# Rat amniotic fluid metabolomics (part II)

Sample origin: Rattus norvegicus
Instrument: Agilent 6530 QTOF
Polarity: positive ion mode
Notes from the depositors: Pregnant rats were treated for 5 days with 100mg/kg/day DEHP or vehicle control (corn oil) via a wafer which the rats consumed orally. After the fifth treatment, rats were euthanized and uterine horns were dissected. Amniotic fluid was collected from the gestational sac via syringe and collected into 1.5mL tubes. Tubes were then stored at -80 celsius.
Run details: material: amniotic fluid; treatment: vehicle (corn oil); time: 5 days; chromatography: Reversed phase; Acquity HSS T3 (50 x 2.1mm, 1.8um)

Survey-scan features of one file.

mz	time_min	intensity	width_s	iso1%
577.338	22.09	3.1e3	4	-
858.972	22.09	2.9e3	3	100
827.462	22.10	4.5e3	2	-
821.450	22.10	2.3e3	3	73
586.801	22.10	2.1e3	4	-
801.957	22.11	1.2e4	4	86
500.277	22.11	7.1e3	4	-
312.634	22.11	4.4e3	5	-
465.345	22.11	4.1e3	2	-
269.246	22.11	3.9e3	4	-
583.434	22.11	2.7e3	4	-
639.261	22.11	2.3e3	5	58
804.937	22.12	1.1e4	4	91
792.933	22.12	9.0e3	3	86
816.933	22.12	7.4e3	3	90
258.624	22.12	6.1e3	4	27
780.933	22.12	4.4e3	3	-
812.943	22.12	4.0e3	3	86
600.467	22.12	3.3e3	6	-
555.618	22.12	2.7e3	4	99
534.790	22.12	2.4e3	3	-
484.285	22.12	2.1e3	3	-
784.416	22.12	2.1e3	2	-
649.449	22.13	8.5e3	5	37
62.060	22.13	7.7e3	4	-
789.959	22.13	7.0e3	4	97
991.672	22.13	5.0e3	2	-
997.627	22.13	4.8e3	3	66
479.189	22.13	4.8e3	4	-
549.792	22.13	3.5e3	3	-
800.941	22.13	3.2e3	3	69
442.284	22.13	2.6e3	8	-
278.615	22.13	2.6e3	4	-
184.073	22.13	2.4e3	5	-
420.759	22.13	2.4e3	3	79
527.811	22.13	5.2e3	3	-
541.279	22.13	5.1e3	4	-
600.265	22.13	5.1e3	8	38
419.273	22.13	4.6e3	5	34
777.957	22.13	4.1e3	3	87
529.296	22.13	3.5e3	3	-
787.478	22.13	3.5e3	2	-
598.270	22.13	3.4e3	3	45
548.799	22.13	3.3e3	3	-
550.796	22.13	3.0e3	5	-
298.149	22.13	3.0e3	2	-
277.632	22.13	2.9e3	4	-
538.286	22.13	2.9e3	5	-
372.528	22.13	2.7e3	3	-
765.958	22.13	2.3e3	2	-
506.291	22.13	2.3e3	3	-
515.312	22.14	1.2e4	3	52
283.263	22.14	8.5e3	8	24
276.635	22.14	6.5e3	3	35
592.325	22.14	6.2e3	7	-
240.100	22.14	5.8e3	4	-
576.284	22.14	5.7e3	3	-
417.780	22.14	4.7e3	4	42
586.304	22.14	4.7e3	7	-
333.623	22.14	4.1e3	6	46
275.633	22.14	3.8e3	4	-
369.244	22.14	3.8e3	5	29
693.476	22.14	3.5e3	4	-
269.644	22.14	3.3e3	3	-
476.276	22.14	3.2e3	4	-
304.650	22.14	3.2e3	7	52
295.200	22.14	2.6e3	2	-
432.761	22.14	2.5e3	5	55
558.285	22.14	2.5e3	5	-
618.265	22.14	2.4e3	10	-
454.294	22.15	1.3e4	3	-
463.304	22.15	1.2e4	4	31
246.624	22.15	7.5e3	3	-
467.243	22.15	6.4e3	2	-
309.625	22.15	5.4e3	3	30
624.282	22.15	4.2e3	4	-
320.623	22.15	2.3e3	5	-
626.285	22.15	2.2e3	5	-
297.242	22.16	9.1e3	5	21
273.647	22.16	8.5e3	5	-
281.243	22.16	3.8e3	7	-
398.221	22.16	2.6e3	7	-
507.329	22.17	1.3e4	4	-
339.224	22.17	8.1e3	7	-
380.252	22.17	3.3e3	7	-
187.985	22.17	2.5e3	4	-
321.625	22.17	2.1e3	4	-
333.245	22.18	3.2e3	6	-
609.342	22.18	2.3e3	5	-
292.654	22.18	1.4e4	4	-
551.355	22.18	1.3e4	3	33
385.159	22.18	1.2e4	3	25
357.240	22.18	1.2e4	4	25
309.234	22.18	1.1e4	5	-
140.961	22.18	5.2e3	4	-
350.301	22.18	5.1e3	5	-
158.998	22.18	4.7e3	8	-
213.638	22.18	4.6e3	6	-
319.225	22.18	3.1e3	3	-
345.237	22.18	2.7e3	3	-
115.958	22.19	4.4e3	6	-
499.374	22.19	4.0e3	2	-
547.362	22.19	3.9e3	3	-
88.953	22.19	3.7e3	7	-
97.970	22.19	3.6e3	8	-
152.947	22.19	2.9e3	6	-
504.309	22.19	2.9e3	4	-
144.065	22.19	2.8e3	6	-
595.382	22.20	1.0e4	4	41
337.256	22.20	7.1e3	4	-
311.253	22.20	6.3e3	4	22
182.983	22.20	6.2e3	8	-
127.984	22.20	5.4e3	7	-
331.226	22.20	4.7e3	3	-
144.979	22.20	4.4e3	7	-
213.641	22.20	3.9e3	3	46
319.229	22.20	3.1e3	5	-
139.983	22.20	2.9e3	7	-
186.118	22.20	2.8e3	5	-
343.213	22.20	2.4e3	5	-
427.260	22.20	2.1e3	4	-
381.242	22.21	8.3e3	4	-
206.632	22.21	6.4e3	5	40
110.009	22.21	6.3e3	8	-
158.012	22.21	6.1e3	7	-
335.256	22.21	5.4e3	4	-
214.917	22.21	4.3e3	5	-
139.986	22.21	3.1e3	6	-
382.255	22.21	2.8e3	4	-
116.986	22.22	1.3e4	7	-
639.408	22.22	8.0e3	4	42
174.958	22.22	3.8e3	8	-
128.986	22.22	3.5e3	8	-
277.213	22.22	2.9e3	5	-
193.124	22.22	2.6e3	6	-
683.434	22.23	6.7e3	4	47
586.308	22.23	1.2e4	7	-
727.460	22.23	5.4e3	4	49
578.280	22.23	4.7e3	6	-
548.291	22.23	2.5e3	3	-
419.259	22.23	2.4e3	3	-
356.526	22.24	1.3e4	5	66
557.290	22.24	7.8e3	5	-
771.481	22.24	7.6e3	3	-
800.481	22.24	6.9e3	3	-
543.777	22.24	3.6e3	4	-
534.790	22.24	3.5e3	4	-
544.788	22.24	3.4e3	5	-
526.960	22.24	3.2e3	2	-
801.946	22.24	2.1e3	4	-
601.265	22.24	2.1e3	5	-
269.644	22.25	1.4e4	5	25
796.970	22.25	1.2e4	4	89
522.797	22.25	9.8e3	2	-
296.148	22.25	7.9e3	5	-
686.746	22.25	5.6e3	3	112
791.958	22.25	5.4e3	3	78
517.809	22.25	5.3e3	4	-
275.135	22.25	5.3e3	5	-
800.969	22.25	4.0e3	3	-
692.738	22.25	3.2e3	3	89
786.970	22.25	2.9e3	3	88
867.524	22.25	2.3e3	2	-
781.954	22.25	2.2e3	3	89
523.799	22.26	7.8e3	3	-
770.962	22.26	7.4e3	3	-
531.301	22.26	6.5e3	3	57
521.326	22.26	6.0e3	4	-
478.328	22.26	4.7e3	3	-
779.472	22.26	4.6e3	3	66
507.821	22.26	4.5e3	2	-
770.461	22.26	3.8e3	2	-
535.793	22.26	3.7e3	3	-
295.645	22.26	3.6e3	5	-
782.958	22.26	3.6e3	3	76
278.632	22.26	3.3e3	5	-
520.801	22.26	2.7e3	2	-
859.533	22.26	2.6e3	3	-
741.955	22.27	1.1e4	3	72
989.618	22.27	8.4e3	3	113
971.604	22.27	7.2e3	3	51
778.982	22.27	5.7e3	4	54
987.572	22.27	4.9e3	3	55
950.629	22.27	4.6e3	3	-
591.264	22.27	4.1e3	4	-
752.945	22.27	2.8e3	3	93
787.983	22.28	8.8e3	3	82
598.267	22.28	8.7e3	5	-
537.305	22.28	7.3e3	3	49
539.310	22.28	6.8e3	6	50
536.296	22.28	6.3e3	4	38
276.135	22.28	5.8e3	5	-
600.263	22.28	4.8e3	5	-
280.171	22.28	4.3e3	3	-
417.773	22.28	3.9e3	8	42
243.183	22.28	3.7e3	4	-
299.146	22.28	3.4e3	6	-
809.975	22.28	3.1e3	4	-
538.301	22.28	6.2e3	4	-
433.785	22.28	5.2e3	6	58
550.297	22.28	5.0e3	6	-
551.316	22.28	5.0e3	4	-
530.309	22.28	4.4e3	4	-
582.298	22.28	3.9e3	5	-
310.126	22.28	3.3e3	7	-
549.804	22.28	3.3e3	3	-
560.296	22.28	2.8e3	5	-
105.111	22.28	2.6e3	5	-
416.772	22.28	2.5e3	6	-
290.641	22.28	2.5e3	2	-
480.310	22.29	1.2e4	3	-
297.239	22.29	9.7e3	3	-
502.302	22.29	5.1e3	3	-
549.313	22.29	5.0e3	3	-
602.275	22.29	4.2e3	7	-
587.309	22.29	3.9e3	5	-
440.790	22.29	3.8e3	6	69
288.640	22.29	2.2e3	3	-
318.609	22.29	2.2e3	3	-
504.309	22.30	1.2e4	3	-
576.284	22.30	7.3e3	3	-
542.317	22.30	4.7e3	4	-
381.245	22.30	3.1e3	4	-
351.251	22.31	9.3e3	5	-
299.257	22.31	5.8e3	5	-
567.320	22.31	3.1e3	4	-
300.641	22.31	3.0e3	8	-
636.325	22.31	3.0e3	5	-
595.370	22.31	2.9e3	6	-
279.644	22.31	2.7e3	8	-
368.426	22.31	2.7e3	11	-
505.307	22.32	8.6e3	4	35
648.385	22.32	7.4e3	3	-
411.286	22.32	5.4e3	2	-
616.356	22.32	2.9e3	2	-
369.244	22.32	2.5e3	2	-
483.380	22.33	1.1e4	3	35
335.256	22.33	1.1e4	6	24
206.632	22.33	6.8e3	5	-
336.324	22.33	6.4e3	3	-
316.664	22.33	4.3e3	3	-
408.334	22.33	3.5e3	4	-
365.256	22.33	2.5e3	5	-
188.918	22.33	2.4e3	4	-
619.430	22.33	2.2e3	7	-
323.252	22.33	7.1e3	5	-
313.642	22.33	6.0e3	3	39
394.274	22.33	6.0e3	2	-
127.984	22.33	5.2e3	7	-
213.640	22.33	5.0e3	5	-
654.306	22.33	4.4e3	3	37
346.632	22.33	3.7e3	2	-
269.247	22.33	3.4e3	2	-
365.264	22.33	3.0e3	5	-
312.638	22.33	3.0e3	3	-
589.326	22.33	2.4e3	2	-
319.236	22.33	2.1e3	4	-
302.246	22.34	1.1e4	3	-
259.206	22.34	4.6e3	3	-
144.979	22.34	4.1e3	5	-
577.319	22.34	3.7e3	3	54
379.230	22.34	2.8e3	4	-
414.430	22.34	2.7e3	2	-
146.957	22.34	2.4e3	9	-
594.354	22.35	7.9e3	3	-
329.249	22.35	3.2e3	3	-
576.301	22.35	2.8e3	3	-
291.228	22.35	2.3e3	3	-
565.329	22.36	1.0e4	4	61
302.640	22.36	5.4e3	4	-
352.321	22.36	5.2e3	3	-
556.311	22.36	4.7e3	4	44
603.299	22.36	4.0e3	6	-
535.324	22.36	2.2e3	2	-
322.632	22.37	1.0e4	5	-
301.643	22.37	9.1e3	3	42
630.313	22.37	5.3e3	8	-
381.871	22.37	4.2e3	3	-
528.821	22.37	4.2e3	4	-
826.504	22.37	3.4e3	2	68
581.292	22.37	3.0e3	4	-
555.319	22.37	2.9e3	5	112
574.320	22.37	2.9e3	5	-
331.620	22.37	2.3e3	4	-
517.373	22.38	1.3e4	3	-
814.004	22.38	1.2e4	3	101
504.314	22.38	1.1e4	4	28
562.312	22.38	1.1e4	4	52
805.506	22.38	8.9e3	3	-
530.322	22.38	8.8e3	4	-
547.651	22.38	7.1e3	3	91
564.319	22.38	6.3e3	3	71
583.306	22.38	5.8e3	3	84
272.666	22.38	5.6e3	4	53
817.006	22.38	4.2e3	3	80
580.290	22.38	4.2e3	3	-
243.184	22.38	4.2e3	2	-
240.100	22.38	3.6e3	6	-
560.807	22.38	3.4e3	3	-
537.307	22.38	2.3e3	4	-
789.494	22.38	2.2e3	2	-
838.991	22.38	2.1e3	2	-
560.312	22.38	1.2e4	4	-
561.395	22.38	1.2e4	3	-
282.653	22.38	1.0e4	4	-
373.871	22.38	1.0e4	4	65
561.312	22.38	8.9e3	3	45
562.317	22.38	8.4e3	4	66
780.983	22.38	8.2e3	3	-
549.319	22.38	7.9e3	4	56
625.456	22.38	7.9e3	3	-
578.287	22.38	7.9e3	3	-
543.328	22.38	6.5e3	3	-
288.142	22.38	5.7e3	4	-
792.983	22.38	5.6e3	2	62
835.996	22.38	5.6e3	3	85
624.285	22.38	5.4e3	3	39
810.991	22.38	5.1e3	2	-
291.643	22.38	5.1e3	6	-
532.809	22.38	4.9e3	3	-
284.644	22.38	4.6e3	4	39
803.992	22.38	4.3e3	2	-
791.978	22.38	4.0e3	2	83
548.810	22.38	3.7e3	3	-
830.980	22.38	3.5e3	3	80
812.489	22.38	3.3e3	2	140
628.294	22.38	3.3e3	4	44
570.805	22.38	2.8e3	4	54
598.284	22.38	2.6e3	4	-
569.790	22.38	2.4e3	5	-
605.425	22.39	8.1e3	3	-
649.453	22.39	5.6e3	3	44
309.633	22.39	4.9e3	4	-
617.282	22.39	4.5e3	4	-
539.290	22.39	4.1e3	3	65
533.337	22.39	4.1e3	4	54
323.135	22.39	3.7e3	4	-
579.298	22.39	3.4e3	3	39
616.257	22.39	3.3e3	2	-
533.638	22.39	2.5e3	2	127
268.626	22.39	2.2e3	3	-
612.327	22.40	1.1e4	5	26
446.793	22.40	6.0e3	6	83
453.799	22.40	5.5e3	5	-
604.298	22.40	4.3e3	5	50
693.475	22.40	3.8e3	4	47
602.296	22.41	9.5e3	5	-
280.263	22.42	9.2e3	8	-
416.774	22.42	6.3e3	3	70
277.214	22.42	4.2e3	4	-
424.274	22.42	2.7e3	3	-
468.301	22.42	2.3e3	3	-
596.369	22.43	1.3e4	5	38
352.219	22.43	7.7e3	2	-
413.734	22.43	5.9e3	3	57
311.192	22.43	4.9e3	4	-
676.411	22.43	2.5e3	2	-
323.253	22.43	7.0e3	10	-
176.612	22.43	5.8e3	4	-
394.760	22.43	5.4e3	4	61
415.283	22.43	4.2e3	5	-
395.256	22.43	4.0e3	5	49
357.212	22.43	3.8e3	4	-
539.395	22.43	3.5e3	2	-
788.511	22.43	2.6e3	3	-
471.297	22.43	2.4e3	6	-
313.172	22.44	1.4e4	3	-
321.240	22.44	9.2e3	9	-
502.322	22.44	7.1e3	2	-
324.163	22.44	6.6e3	4	-
273.180	22.44	6.6e3	3	-
175.113	22.44	6.4e3	4	-
328.160	22.44	6.2e3	5	-
371.190	22.44	4.8e3	4	-
299.190	22.44	4.7e3	3	-
383.255	22.44	2.8e3	3	-
299.255	22.44	2.5e3	4	-
287.675	22.44	2.4e3	2	-
507.334	22.44	2.3e3	11	-
535.333	22.44	2.2e3	5	-
307.235	22.45	9.5e3	3	-
469.315	22.45	8.5e3	3	-
439.294	22.45	7.3e3	4	-
566.333	22.45	5.1e3	2	-
312.186	22.45	3.0e3	3	-
470.311	22.45	2.9e3	4	-
315.159	22.45	2.5e3	2	-
499.325	22.45	2.1e3	2	-
209.119	22.46	1.2e4	3	-
552.309	22.46	9.1e3	2	-
460.281	22.46	6.1e3	3	-
314.649	22.46	5.6e3	3	-
438.742	22.46	3.4e3	3	-
324.242	22.46	3.3e3	4	-
591.346	22.46	2.2e3	3	-
197.120	22.47	7.4e3	3	25
359.258	22.47	3.9e3	11	-
330.246	22.47	3.2e3	7	-
319.231	22.47	3.1e3	5	-
274.656	22.48	1.3e4	3	29
